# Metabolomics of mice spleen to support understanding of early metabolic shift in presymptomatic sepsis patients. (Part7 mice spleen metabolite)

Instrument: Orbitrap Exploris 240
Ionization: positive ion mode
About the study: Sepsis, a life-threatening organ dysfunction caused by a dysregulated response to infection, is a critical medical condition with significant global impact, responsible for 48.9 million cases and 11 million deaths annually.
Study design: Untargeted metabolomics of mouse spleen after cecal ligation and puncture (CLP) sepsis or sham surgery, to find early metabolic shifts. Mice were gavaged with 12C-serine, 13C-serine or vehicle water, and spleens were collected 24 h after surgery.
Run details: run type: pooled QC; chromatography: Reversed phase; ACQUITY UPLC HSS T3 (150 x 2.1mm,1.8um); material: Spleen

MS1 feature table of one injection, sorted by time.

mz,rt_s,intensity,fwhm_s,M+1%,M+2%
289.085,110,7.1e5,3,-,-
405.156,110,6.6e5,3,-,-
693.233,110,3.7e5,2,-,-
204.098,111,1.2e6,3,8,-
187.071,111,8.7e5,3,8,-
431.236,111,5.9e5,3,-,-
348.085,111,2.9e5,3,-,-
170.045,111,2.8e5,3,-,-
226.080,111,2.8e5,4,-,-
317.193,111,1.3e6,3,13,-
231.145,111,1.0e6,3,18,-
159.076,111,8.6e5,3,-,-
199.069,111,8.0e5,3,-,-
90.055,111,7.7e5,4,-,-
540.835,111,6.4e5,2,-,-
145.061,111,3.6e5,3,-,-
473.120,111,2.9e5,2,-,-
287.117,112,7.5e5,3,10,-
122.071,112,5.3e5,3,-,-
265.112,113,2.8e6,3,13,4
80.049,113,1.5e6,5,5,-
222.112,113,1.1e6,6,13,5
289.187,113,9.8e5,3,11,-
374.215,113,2.8e5,3,-,-
207.098,113,2.6e6,3,8,-
117.959,113,1.4e6,6,-,-
245.113,113,1.3e6,3,9,-
255.145,113,8.0e5,3,10,-
189.087,113,7.6e5,3,-,-
89.964,113,4.2e5,4,-,-
185.128,113,3.4e5,9,21,-
256.275,113,3.1e5,3,-,-
120.066,113,3.0e5,3,-,-
132.958,113,2.7e5,52,-,-
214.640,114,1.1e6,5,26,-
417.198,114,7.3e5,4,20,-
180.069,114,5.7e5,3,-,-
305.043,114,3.5e5,3,-,-
369.709,114,3.0e5,3,30,-
285.119,114,2.9e5,3,-,-
227.100,114,2.9e5,2,-,-
262.122,114,2.8e5,3,-,-
74.060,115,8.5e5,3,-,-
369.250,115,3.5e5,8,21,-
284.135,115,8.0e5,3,-,-
84.044,116,1.3e6,3,4,-
145.050,116,7.4e5,6,7,-
289.187,117,4.2e5,3,-,-
251.671,117,3.9e5,3,21,-
173.092,117,1.4e6,5,7,-
375.199,117,2.9e5,3,-,-
234.108,118,2.4e6,3,10,-
276.166,118,1.0e6,3,11,-
203.103,118,5.2e5,13,9,-
217.082,118,4.2e5,4,9,-
217.068,119,1.8e6,4,8,1
212.113,119,1.1e6,4,8,-
260.172,119,5.8e5,4,-,-
205.082,119,5.0e5,3,-,-
223.148,119,3.0e5,4,16,-
187.071,119,2.9e5,3,-,-
180.087,119,2.9e5,4,-,-
85.028,120,4.2e5,4,-,-
163.060,120,3.6e5,4,-,-
272.172,120,1.3e6,4,12,-
235.092,120,4.0e5,3,-,-
205.101,120,3.6e5,3,11,-
256.090,121,5.9e5,3,7,-
89.964,121,5.4e5,8,-,-
145.061,121,4.0e5,3,-,-
130.086,121,3.1e5,4,-,-
317.193,123,3.3e5,4,13,-
388.231,123,3.1e5,4,17,-
251.070,124,6.0e5,4,11,-
318.177,124,2.9e5,4,15,-
84.044,125,1.4e6,4,5,-
102.055,125,7.7e5,4,5,-
262.176,125,2.9e5,4,12,-
391.182,125,4.4e5,4,17,-
190.964,126,5.9e5,4,4,-
264.101,128,8.5e5,4,8,-
101.060,130,1.7e6,4,5,-
117.959,130,1.5e6,17,-,-
147.076,130,3.5e5,5,-,-
230.113,130,8.9e5,4,-,-
348.151,130,4.0e5,4,15,-
73.969,130,3.1e5,10,-,-
189.123,131,2.0e6,4,9,-
201.123,132,8.3e5,4,9,-
72.081,132,5.5e5,5,4,-
120.065,132,3.0e5,4,-,-
80.049,133,5.2e5,4,-,-
246.156,135,2.5e6,4,10,1
112.051,135,7.1e5,5,5,-
457.169,136,2.8e5,6,21,9
89.964,138,6.4e5,11,3,-
69.045,138,3.4e5,11,-,-
158.118,138,3.3e5,4,10,-
73.969,140,3.0e5,8,-,-
353.029,140,6.2e5,3,11,17
249.983,140,5.2e5,4,7,8
102.055,140,4.0e5,4,-,-
461.225,140,3.6e5,13,23,-
352.021,140,3.5e5,3,-,-
278.153,141,8.1e5,4,13,6
89.964,144,6.0e5,13,-,-
274.187,145,1.3e6,5,11,-
237.090,145,4.3e5,4,11,5
117.959,145,1.5e6,9,-,-
69.045,145,3.7e5,7,-,-
289.187,147,1.7e6,4,13,-
231.116,147,4.9e5,16,21,-
303.177,147,6.3e5,5,-,-
73.969,147,4.1e5,13,-,-
145.049,148,1.8e6,4,7,-
205.121,148,6.2e5,4,-,-
231.097,149,3.0e5,10,15,-
85.028,149,1.4e6,3,3,-
90.055,149,6.0e5,4,-,-
183.074,149,3.4e5,4,-,-
69.045,150,3.4e5,5,-,-
227.102,152,4.7e5,5,11,-
244.129,152,4.2e5,5,13,-
226.118,152,3.8e5,5,12,-
287.117,152,3.1e5,5,-,-
276.167,154,9.8e5,4,11,-
213.085,155,6.5e5,4,-,-
120.065,156,2.6e6,4,5,-
173.092,156,1.8e6,4,7,-
200.103,157,2.4e6,4,8,1
201.087,157,2.0e6,5,8,-
84.044,158,9.1e5,5,6,-
370.172,160,5.5e5,4,18,-
306.159,160,2.7e6,6,11,4
275.135,162,4.7e5,4,11,-
360.122,163,3.0e5,4,15,9
73.969,164,2.9e5,11,-,-
235.092,168,3.0e5,4,9,-
117.959,171,1.6e6,28,-,-
248.124,172,2.0e6,5,11,1
230.113,173,3.4e5,5,-,-
231.098,173,3.3e5,5,10,-
324.167,176,6.4e5,13,15,-
89.964,176,7.1e5,43,-,-
310.176,177,7.8e5,5,16,-
215.648,178,6.3e5,5,17,-
262.140,181,1.5e6,5,11,1
262.176,181,1.4e6,4,12,-
187.108,181,4.5e5,12,8,-
166.086,181,2.9e5,4,-,-
319.140,182,5.2e5,4,17,-
72.081,185,1.4e6,5,5,-
204.087,187,7.6e5,5,9,-
186.076,187,2.9e5,5,8,-
349.208,187,1.7e6,5,16,2
173.092,188,3.7e5,4,7,-
212.113,190,4.2e5,5,8,-
275.135,192,4.7e5,5,10,-
117.959,195,1.5e6,35,-,-
290.171,195,1.0e6,5,12,2
221.113,197,9.4e5,4,-,-
203.103,197,5.1e5,4,10,-
191.103,198,2.6e6,4,7,-
173.092,198,3.0e5,4,8,-
74.060,198,2.9e5,6,-,-
330.693,199,3.0e5,10,35,-
80.049,199,5.6e5,65,-,-
73.969,200,3.3e5,2,-,-
278.117,201,7.1e5,6,11,5
69.045,201,3.9e5,79,-,-
73.969,201,3.7e5,28,-,-
549.100,201,3.4e5,4,20,41
251.106,202,5.7e5,6,10,5
266.075,202,5.6e5,6,11,-
80.049,202,5.4e5,15,-,-
89.964,206,7.1e5,12,-,-
246.145,209,1.2e6,5,11,-
240.095,209,3.0e5,4,9,-
304.162,211,1.7e6,6,11,1
117.959,211,1.5e6,4,-,-
201.087,212,6.6e5,5,9,-
152.057,212,4.5e5,5,5,-
72.081,213,1.2e6,5,4,-
205.118,213,9.8e5,4,10,-
221.113,217,2.2e6,5,4,-
203.103,217,3.9e5,5,9,-
248.124,221,3.8e5,6,9,-
117.959,222,1.5e6,13,1,-
136.062,222,5.1e5,6,6,-
89.964,223,7.2e5,10,-,-
80.049,226,5.5e5,29,-,-
186.058,226,2.9e5,7,9,5
86.096,227,1.3e6,2,-,-
116.107,229,6.6e5,2,-,-
133.105,230,9.6e5,5,2,-
232.027,230,6.3e5,5,8,10
69.070,230,4.1e5,4,6,-
73.969,230,3.1e5,3,-,-
447.202,231,2.8e5,3,-,-
116.107,231,1.1e6,4,7,-
